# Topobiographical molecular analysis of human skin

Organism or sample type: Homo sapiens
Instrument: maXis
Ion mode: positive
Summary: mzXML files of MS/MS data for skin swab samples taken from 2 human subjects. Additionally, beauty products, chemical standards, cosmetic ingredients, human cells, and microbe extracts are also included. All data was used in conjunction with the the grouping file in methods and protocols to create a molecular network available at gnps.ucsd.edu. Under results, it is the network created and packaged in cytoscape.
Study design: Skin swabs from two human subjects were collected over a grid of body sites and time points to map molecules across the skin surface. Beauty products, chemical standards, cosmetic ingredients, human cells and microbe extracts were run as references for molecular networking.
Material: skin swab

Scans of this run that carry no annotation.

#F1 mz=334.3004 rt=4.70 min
- 106.0338|11
- 149.0574|76
- 150.0647|29
- 249.0645|10
- 251.2314|16
- 279.1912|10
- 280.2552|15
- 298.2730|10
- 316.2856|100
- 317.2865|16

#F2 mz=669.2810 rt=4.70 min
- 114.0696|53
- 129.0670|62
- 154.0759|49
- 169.1001|100
- 212.1356|49
- 278.0347|49
- 282.1545|55
- 316.2810|80
- 351.2109|64
- 521.5981|51

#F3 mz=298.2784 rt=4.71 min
- 95.0908|7
- 108.8678|7
- 178.0915|8
- 232.0134|7
- 250.2507|7
- 257.2476|24
- 277.0542|8
- 280.2633|100
- 281.2668|11
- 282.2735|10

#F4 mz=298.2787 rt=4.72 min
- 119.0822|5
- 171.1160|6
- 248.2315|6
- 250.2458|7
- 257.2452|6
- 269.3179|6
- 271.0815|5
- 280.2621|100
- 281.2650|14
- 283.1875|9

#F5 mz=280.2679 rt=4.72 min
- 112.0731|36
- 119.0801|33
- 123.0685|35
- 151.1087|35
- 223.1468|40
- 227.0609|35
- 248.2358|48
- 250.2516|75
- 262.2491|45
- 278.2455|100

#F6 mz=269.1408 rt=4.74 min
- 109.1003|9
- 123.0465|9
- 125.0552|9
- 127.0084|9
- 149.0990|10
- 227.0939|12
- 229.2135|9
- 237.1838|13
- 267.1549|16
- 269.1368|100

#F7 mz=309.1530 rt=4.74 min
- 102.0459|67
- 128.0660|60
- 147.0441|67
- 147.0834|57
- 149.0618|67
- 162.0658|59
- 201.0854|92
- 235.0730|100
- 277.1244|70
- 307.1977|90

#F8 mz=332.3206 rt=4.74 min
- 105.0350|30
- 149.0602|100
- 149.9451|8
- 171.0978|8
- 184.0635|9
- 185.1184|8
- 216.0810|10
- 279.2326|13
- 299.1224|9
- 330.1544|9

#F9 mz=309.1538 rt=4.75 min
- 131.0483|54
- 137.0583|63
- 147.0447|69
- 161.0590|89
- 162.0664|81
- 235.0752|100
- 249.1264|52
- 267.1022|87
- 277.1236|51
- 291.1937|69

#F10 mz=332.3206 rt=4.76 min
- 95.0831|10
- 105.0339|42
- 109.1044|19
- 143.0718|11
- 149.0595|100
- 150.0603|18
- 172.0537|10
- 198.0758|9
- 279.2253|16
- 289.1107|11

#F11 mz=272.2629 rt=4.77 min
- 100.0717|4
- 119.0888|6
- 121.1040|4
- 196.1942|4
- 222.0819|4
- 224.2331|8
- 236.2419|5
- 254.2477|100
- 255.2478|14
- 256.2590|5

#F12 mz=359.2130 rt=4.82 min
- 105.0339|37
- 163.0745|100
- 201.1069|6
- 223.0432|6
- 295.2458|7
- 322.2747|12
- 341.2130|7
- 343.1506|18
- 357.2191|7
- 359.2183|8
